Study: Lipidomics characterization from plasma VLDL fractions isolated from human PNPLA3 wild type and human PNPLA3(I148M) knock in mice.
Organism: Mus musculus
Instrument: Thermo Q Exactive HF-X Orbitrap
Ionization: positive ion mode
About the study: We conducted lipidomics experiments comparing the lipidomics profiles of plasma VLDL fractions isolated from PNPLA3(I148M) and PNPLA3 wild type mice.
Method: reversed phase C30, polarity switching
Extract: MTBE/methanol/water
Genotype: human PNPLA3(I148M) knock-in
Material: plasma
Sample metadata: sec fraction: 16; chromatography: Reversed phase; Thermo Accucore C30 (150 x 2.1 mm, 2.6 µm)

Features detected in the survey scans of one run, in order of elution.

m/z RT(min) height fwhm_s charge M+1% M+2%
212.1758 12.29 1.2e5 9 - - -
408.3319 12.29 1.2e5 12 - - -
240.1705 12.29 1.1e5 71 - - -
251.1114 12.31 4.6e5 13 - - -
339.1389 12.31 3.3e5 13 - - -
375.3892 12.31 1.8e5 5 - - -
665.5989 12.31 1.5e5 115 - - -
229.1046 12.31 1.2e5 67 - - -
518.9606 12.31 1.1e5 6 - - -
256.0868 12.31 1.1e5 30 - - -
283.0801 12.32 4.2e5 11 - - -
224.8229 12.32 2.1e5 13 - - -
301.1619 12.32 1.9e5 21 - - -
269.1607 12.32 1.6e5 220 - - -
281.1721 12.32 1.4e5 55 - - -
265.0907 12.34 3.0e5 10 - - -
223.0699 12.34 1.9e5 20 - - -
287.1465 12.34 1.9e5 12 - - -
323.2189 12.34 1.9e5 59 - - -
268.1021 12.34 1.9e5 15 - - -
297.2034 12.34 1.7e5 90 - - -
686.6633 12.34 1.6e5 5 - - -
668.6660 12.34 1.5e5 23 - - -
409.8155 12.34 1.4e5 5 - - -
547.4915 12.34 1.3e5 4 - - -
283.2128 12.34 1.3e5 55 - - -
240.1082 12.34 1.1e5 10 - - -
769.6916 12.35 4.1e5 28 - - -
753.7196 12.35 4.0e5 24 - - -
353.1544 12.35 3.5e5 13 - - -
423.3453 12.35 2.5e5 13 - - -
723.7079 12.35 2.0e5 17 - - -
265.1657 12.35 2.0e5 69 - - -
224.8187 12.35 1.9e5 21 - - -
244.1404 12.35 1.8e5 35 - - -
750.7231 12.35 1.6e5 26 - - -
533.5408 12.35 1.5e5 14 - - -
353.1932 12.35 1.5e5 14 - - -
295.2128 12.35 1.3e5 37 - - -
381.3405 12.35 1.2e5 6 - - -
226.1679 12.35 1.2e5 9 - - -
550.5392 12.35 1.1e5 10 - - -
739.5729 12.37 3.4e5 12 1 57 -
814.7147 12.37 3.1e5 19 - - -
388.8004 12.37 2.6e5 8 - - -
266.1727 12.37 2.0e5 16 - - -
717.6139 12.37 2.0e5 28 - - -
267.1568 12.37 1.9e5 67 - - -
799.7231 12.37 1.7e5 28 - - -
227.1004 12.37 1.6e5 49 - - -
839.7927 12.37 1.6e5 21 - - -
431.2174 12.37 1.6e5 5 - - -
751.6328 12.37 1.5e5 14 - - -
255.1450 12.37 1.3e5 16 - - -
725.7253 12.37 1.3e5 18 - - -
414.2698 12.37 1.2e5 29 - - -
311.2556 12.37 1.2e5 48 - - -
365.1924 12.37 1.1e5 25 - - -
217.1197 12.37 1.0e5 29 - - -
551.2407 12.38 2.4e5 12 - - -
381.1495 12.38 2.3e5 14 - - -
663.6402 12.38 2.0e5 27 - - -
283.2243 12.38 1.9e5 307 - - -
1021.8515 12.38 1.9e5 8 - - -
736.6340 12.38 1.7e5 5 - - -
231.1201 12.38 1.3e5 158 - - -
265.0035 12.38 1.3e5 655 - - -
333.1526 12.38 1.3e5 17 - - -
295.2242 12.38 1.3e5 129 - - -
251.2230 12.38 1.2e5 5 - - -
318.3003 12.38 1.2e5 12 - - -
335.2190 12.38 1.1e5 31 - - -
238.1661 12.38 1.1e5 27 - - -
739.5901 12.40 2.6e5 4 - - -
754.7230 12.40 2.2e5 25 - - -
272.1549 12.40 2.2e5 45 - - -
311.1826 12.40 1.9e5 26 - - -
344.1761 12.40 1.9e5 25 - - -
346.3329 12.40 1.5e5 6 - - -
875.7565 12.40 1.4e5 11 - - -
309.2033 12.40 1.4e5 54 - - -
759.6688 12.41 4.5e5 9 1 61 -
741.5554 12.41 2.1e5 5 - - -
725.6880 12.41 2.1e5 13 - - -
726.6118 12.41 2.0e5 15 - - -
761.6877 12.41 1.8e5 9 - - -
749.7248 12.41 1.7e5 18 - - -
786.5254 12.43 2.6e5 7 - - -
443.1830 12.43 2.1e5 58 - - -
665.6005 12.43 1.5e5 25 - - -
291.2536 12.43 1.2e5 34 - - -
227.2118 12.43 1.2e5 21 - - -
321.2035 12.43 1.0e5 29 - - -
337.1978 12.43 1.0e5 11 - - -
610.1843 12.44 2.8e5 13 1 60 -
786.6835 12.44 2.5e5 11 - - -
815.7161 12.44 2.5e5 19 - - -
740.6018 12.44 1.8e5 10 - - -
785.6879 12.44 1.5e5 5 - - -
409.2548 12.44 1.2e5 5 - - -
390.2978 12.44 1.1e5 6 - - -
255.0749 12.44 1.0e5 29 - - -
235.1915 12.44 1.0e5 8 - - -
563.5336 12.44 9.6e4 31 - - -
408.3321 12.46 1.4e5 46 - - -
251.1253 12.46 1.2e5 42 - - -
689.5246 12.46 1.1e5 6 - - -
732.5509 12.47 2.7e5 23 1 45 -
270.1559 12.47 1.3e5 20 - - -
281.2334 12.47 1.3e5 9 - - -
229.1046 12.47 1.2e5 25 - - -
542.4267 12.47 1.2e5 42 - - -
294.2277 12.47 1.2e5 31 - - -
747.5664 12.47 1.1e5 9 - - -
263.1865 12.47 1.0e5 9 - - -
253.1773 12.47 1.0e5 6 - - -
739.5991 12.49 3.2e5 12 - - -
293.2087 12.49 1.1e5 43 - - -
378.3210 12.50 1.1e5 7 - - -
279.1574 12.52 1.1e5 24 - - -
306.2719 12.53 2.4e5 53 - - -
764.5220 12.53 1.7e5 5 - - -
335.2552 12.53 1.1e5 7 - - -
248.1241 12.55 1.5e5 48 - - -
209.1649 12.55 1.2e5 42 - - -
294.9388 12.55 1.2e5 25 - - -
452.3582 12.55 1.2e5 27 - - -
381.3403 12.55 1.0e5 4 - - -
432.2382 12.55 9.8e4 19 - - -
249.1707 12.59 1.4e5 42 - - -
245.1720 12.61 1.5e5 44 - - -
293.1721 12.61 1.3e5 44 - - -
804.5523 12.62 2.3e5 8 1 35 -
255.1450 12.62 1.3e5 42 - - -
290.2338 12.64 1.6e5 212 - - -
240.1899 12.64 1.2e5 34 - - -
550.5391 12.65 1.0e5 16 - - -
546.2857 12.67 1.1e5 6 - - -
212.1757 12.67 1.1e5 15 - - -
343.2242 12.68 1.0e5 46 - - -
240.1705 12.70 1.0e5 27 - - -
222.1713 12.71 1.1e5 5 - - -
496.3850 12.71 1.1e5 13 - - -
242.1609 12.71 9.6e4 5 - - -
378.3212 12.71 9.4e4 5 - - -
307.2490 12.73 1.2e5 30 - - -
226.0121 12.73 9.9e4 12 - - -
220.9346 12.76 9.7e4 30 - - -
344.0470 12.76 9.6e4 26 - - -
255.1062 12.77 3.9e5 42 - - -
228.1456 12.77 1.5e5 37 - - -
455.3774 12.77 1.5e5 45 - - -
219.0859 12.79 9.6e4 10 - - -
313.1167 12.80 1.3e5 31 - - -
224.8208 12.80 1.0e5 8 - - -
232.1545 12.81 1.5e5 320 - - -
270.1558 12.81 1.2e5 23 - - -
651.5672 12.83 2.3e5 21 - - -
297.1220 12.83 1.7e5 134 - - -
277.0693 12.83 1.4e5 41 - - -
204.1241 12.83 1.2e5 35 - - -
280.1761 12.84 1.5e5 50 - - -
432.2805 12.84 1.3e5 42 - - -
256.0868 12.84 1.1e5 29 - - -
331.2090 12.84 1.0e5 18 - - -
341.2297 12.84 9.8e4 5 - - -
393.3204 12.86 2.1e5 72 - - -
297.2034 12.86 1.5e5 42 - - -
204.1343 12.86 1.2e5 8 - - -
780.5520 12.87 3.9e5 11 1 55 -
201.1597 12.87 1.3e5 64 - - -
652.5710 12.87 1.3e5 13 - - -
356.2852 12.89 1.1e5 30 - - -
466.4045 12.90 2.2e5 42 - - -
318.3002 12.90 1.4e5 8 - - -
207.0854 12.90 1.3e5 42 - - -
211.1440 12.90 1.0e5 16 - - -
432.2380 12.90 9.9e4 12 - - -
221.1012 12.90 9.6e4 7 - - -
727.4662 12.92 3.9e5 18 - - -
687.4427 12.92 3.1e5 16 - - -
778.5546 12.92 1.5e5 18 - - -
309.1671 12.92 9.5e4 34 - - -
736.5068 12.93 3.9e5 19 1 57 -
838.5946 12.93 2.5e5 27 - - -
702.4135 12.93 1.6e5 14 - - -
228.1168 12.93 1.2e5 42 - - -
750.5245 12.93 1.2e5 18 - - -
721.5075 12.95 2.7e5 17 - - -
708.5114 12.95 2.6e5 14 1 53 -
819.5541 12.95 2.4e5 18 1 50 -
350.2980 12.95 1.8e5 174 - - -
776.5461 12.96 3.4e5 17 - - -
699.6405 12.96 2.3e5 12 - - -
722.5008 12.96 1.3e5 12 - - -
747.5641 12.96 1.2e5 6 - - -
343.0447 12.96 1.1e5 26 - - -
226.0122 12.96 1.1e5 4 - - -
321.2396 12.96 1.0e5 8 - - -
733.5072 12.98 2.3e5 30 - - -
487.3610 12.98 1.2e5 18 - - -
271.1878 12.98 9.5e4 14 - - -
837.5918 13.00 4.5e5 25 - - -
833.5704 13.00 3.1e5 21 - - -
765.5391 13.00 1.4e5 18 - - -
700.6403 13.00 1.3e5 18 - - -
766.5407 13.00 1.2e5 11 - - -
728.4695 13.00 1.0e5 4 - - -
265.0907 13.00 1.0e5 12 - - -
792.5433 13.02 2.5e5 18 1 66 -
777.5533 13.02 1.6e5 20 - - -
255.0749 13.02 1.1e5 12 - - -
279.1574 13.02 1.0e5 10 - - -
754.5270 13.02 9.7e4 10 - - -
749.5232 13.03 2.8e5 19 - - -
701.4102 13.03 2.5e5 17 - - -
722.5286 13.03 2.2e5 25 - - -
429.3187 13.03 1.2e5 43 - - -
353.2295 13.03 9.7e4 18 - - -
834.5737 13.05 1.9e5 18 - - -
369.2977 13.05 1.6e5 46 - - -
327.2018 13.05 1.0e5 10 - - -
240.1452 13.06 1.6e5 303 - - -
295.2126 13.06 1.2e5 23 - - -
214.0499 13.06 1.0e5 25 - - -
240.1705 13.06 9.6e4 13 - - -
653.5700 13.08 1.7e5 5 - - -
224.1502 13.08 1.5e5 46 - - -
293.2698 13.08 1.3e5 42 - - -
645.4982 13.08 1.3e5 44 - - -
235.1915 13.08 1.2e5 32 - - -
392.2878 13.08 1.1e5 8 - - -
496.3849 13.08 1.0e5 13 - - -
356.9093 13.09 1.3e5 18 - - -
226.9515 13.12 2.3e5 19 - - -
717.6146 13.12 1.4e5 35 - - -
208.1332 13.12 1.1e5 19 - - -
213.1710 13.14 1.5e5 211 - - -
256.1906 13.14 1.4e5 52 - - -
258.1561 13.14 1.1e5 46 - - -
241.0957 13.14 1.1e5 6 - - -
638.6082 13.15 2.5e5 4 - - -
325.1982 13.15 2.1e5 154 - - -
267.1929 13.15 1.3e5 51 - - -
210.1602 13.17 1.7e5 38 - - -
210.1795 13.17 1.6e5 182 - - -
313.1981 13.17 1.5e5 289 - - -
533.5405 13.17 1.3e5 12 - - -
550.5386 13.17 1.2e5 5 - - -
546.2855 13.17 1.2e5 18 - - -
353.1932 13.17 1.2e5 11 - - -
381.1496 13.17 1.1e5 5 - - -
680.5771 13.18 3.7e5 17 - - -
770.6907 13.18 2.2e5 21 - - -
744.6743 13.18 1.8e5 4 - - -
339.2139 13.18 1.5e5 150 - - -
224.8226 13.19 3.3e5 9 - - -
260.1353 13.19 2.1e5 18 - - -
844.5861 13.19 2.1e5 14 - - -
710.6166 13.19 1.9e5 7 - - -
213.0982 13.19 1.8e5 35 - - -
859.7606 13.19 1.8e5 16 - - -
875.7579 13.19 1.7e5 11 - - -
268.1021 13.19 1.4e5 50 - - -
307.2489 13.19 1.3e5 9 - - -
708.4948 13.21 2.8e5 13 - - -
911.5713 13.21 2.7e5 11 1 69 -
341.1932 13.21 2.3e5 162 - - -
747.5633 13.21 1.4e5 11 - - -
551.2390 13.21 1.2e5 6 - - -
1141.4073 13.22 3.6e5 4 - - -
791.5684 13.22 3.6e5 9 - - -
772.5859 13.22 3.4e5 10 2 106 -
753.7636 13.22 2.3e5 5 - - -
338.2174 13.22 1.3e5 57 - - -
212.1759 13.22 1.0e5 7 - - -
843.5834 13.24 4.3e5 10 - - -
797.6492 13.24 2.8e5 7 - - -
339.1773 13.24 2.2e5 15 - - -
703.5398 13.24 2.0e5 25 - - -
785.6864 13.24 1.8e5 12 - - -
679.6366 13.24 1.7e5 6 - - -
406.2932 13.24 1.2e5 8 - - -
730.6641 13.25 4.0e5 12 - - -
743.6768 13.25 3.7e5 12 - - -
891.6514 13.25 2.1e5 7 - - -
806.5725 13.25 2.0e5 14 - - -
761.6883 13.25 1.9e5 6 - - -
709.6909 13.25 1.9e5 10 - - -
810.5980 13.25 1.7e5 21 - - -
301.4868 13.25 1.7e5 7 - - -
203.1503 13.25 1.4e5 32 - - -
365.1924 13.25 1.3e5 8 - - -
487.3606 13.25 1.2e5 7 - - -
759.6718 13.27 4.6e5 14 - - -
753.2364 13.27 3.0e5 10 - - -
223.0699 13.27 2.6e5 13 - - -
454.3130 13.27 1.9e5 10 - - -
745.6934 13.27 1.8e5 17 - - -
240.1529 13.27 1.8e5 27 - - -
722.5901 13.28 3.3e5 20 - - -
211.0926 13.28 1.8e5 287 - - -
265.0907 13.28 1.8e5 42 - - -
396.2837 13.28 1.5e5 7 - - -
265.1772 13.28 1.1e5 11 - - -
265.1267 13.28 1.1e5 13 - - -
760.6680 13.30 3.8e5 15 - - -
725.6883 13.30 2.6e5 12 - - -
381.1496 13.30 1.7e5 11 - - -
751.6353 13.30 1.7e5 17 - - -
265.0035 13.30 1.7e5 22 - - -
297.1670 13.30 1.5e5 113 - - -
429.3186 13.30 1.4e5 11 - - -
814.7158 13.31 2.9e5 16 1 63 -
735.6375 13.31 2.5e5 11 1 51 -
256.0868 13.31 1.6e5 13 - - -
274.2014 13.31 1.5e5 266 - - -
228.1456 13.31 1.4e5 54 - - -
776.5569 13.31 1.4e5 4 - - -
275.2774 13.31 1.0e5 17 - - -
786.6836 13.33 3.6e5 11 - - -
744.6749 13.33 2.5e5 10 - - -
775.6960 13.33 1.6e5 5 - - -
246.2427 13.33 1.3e5 147 - - -
309.1306 13.33 1.3e5 73 - - -
249.1463 13.33 1.0e5 31 - - -
713.6552 13.34 2.9e5 11 1 46 -
808.5857 13.34 2.1e5 13 - - -
244.1405 13.34 1.5e5 89 - - -
408.3322 13.34 1.3e5 12 - - -
302.3053 13.34 1.1e5 81 - - -
667.6624 13.36 1.6e5 27 - - -
266.1475 13.36 1.4e5 66 - - -
266.1966 13.36 1.3e5 127 - - -
577.5677 13.37 1.2e5 13 - - -
227.2117 13.39 9.4e4 5 - - -
536.6132 13.40 1.6e5 8 - - -
366.1394 13.40 1.5e5 233 - - -
689.6437 13.40 1.4e5 39 - - -
240.1705 13.40 1.1e5 10 - - -
253.1773 13.40 1.0e5 27 - - -
353.2296 13.40 1.0e5 14 - - -
241.2022 13.42 3.5e5 667 - - -
585.4771 13.42 1.5e5 72 - - -
229.1046 13.42 1.1e5 13 - - -
282.1173 13.42 1.1e5 16 - - -
682.5411 13.43 2.8e5 6 - - -
356.2852 13.45 1.2e5 12 - - -
245.1608 13.45 1.1e5 19 - - -
333.2395 13.45 1.1e5 10 - - -
372.2801 13.45 1.0e5 43 - - -
254.1690 13.45 1.0e5 10 - - -
271.1878 13.45 9.5e4 9 - - -
321.2037 13.48 1.1e5 8 - - -
311.1444 13.49 1.0e5 7 - - -
330.0314 13.49 9.9e4 39 - - -
494.4765 13.49 9.9e4 9 - - -
313.9962 13.51 9.9e4 12 - - -
414.2697 13.52 1.2e5 19 - - -
216.1457 13.52 1.1e5 37 - - -
733.5486 13.54 2.4e5 9 1 50 -
796.5850 13.54 1.7e5 9 1 62 -
645.4983 13.54 1.3e5 37 - - -
665.5999 13.54 1.3e5 21 - - -
629.5032 13.54 1.1e5 26 - - -
747.5665 13.54 1.1e5 34 - - -
335.2554 13.54 9.9e4 20 - - -
710.5609 13.55 2.0e5 9 - - -
293.2087 13.55 1.2e5 140 - - -
278.1602 13.55 1.0e5 20 - - -
222.1348 13.56 1.2e5 99 - - -
224.8214 13.56 1.1e5 11 - - -
277.2020 13.56 9.8e4 21 - - -
281.1599 13.56 9.8e4 11 - - -
321.2643 13.56 9.5e4 18 - - -
653.5696 13.58 1.2e5 5 - - -
568.5668 13.58 1.0e5 13 - - -
309.1672 13.59 1.1e5 101 - - -
281.2334 13.59 9.6e4 8 - - -
264.1812 13.61 9.5e4 19 - - -
546.2855 13.63 1.2e5 18 - - -
339.0515 13.63 9.7e4 22 - - -
780.6355 13.64 3.0e5 13 1 61 -
551.2409 13.66 1.2e5 32 - - -
335.2191 13.66 1.1e5 5 - - -
287.1828 13.66 1.0e5 29 - - -
219.0859 13.66 9.8e4 14 - - -
241.0697 13.67 1.3e5 53 - - -
265.1774 13.67 1.0e5 13 - - -
270.1559 13.67 1.0e5 47 - - -
275.2774 13.70 1.4e5 11 - - -
225.1961 13.71 9.9e4 22 - - -
343.1541 13.73 1.7e5 247 - - -
207.0853 13.73 1.6e5 66 - - -
266.1385 13.73 1.0e5 32 - - -
536.6135 13.74 3.6e5 7 1 40 -
223.0700 13.74 1.2e5 24 - - -
321.2037 13.74 1.1e5 11 - - -
478.4817 13.74 9.4e4 15 - - -
768.5911 13.76 1.3e5 9 - - -
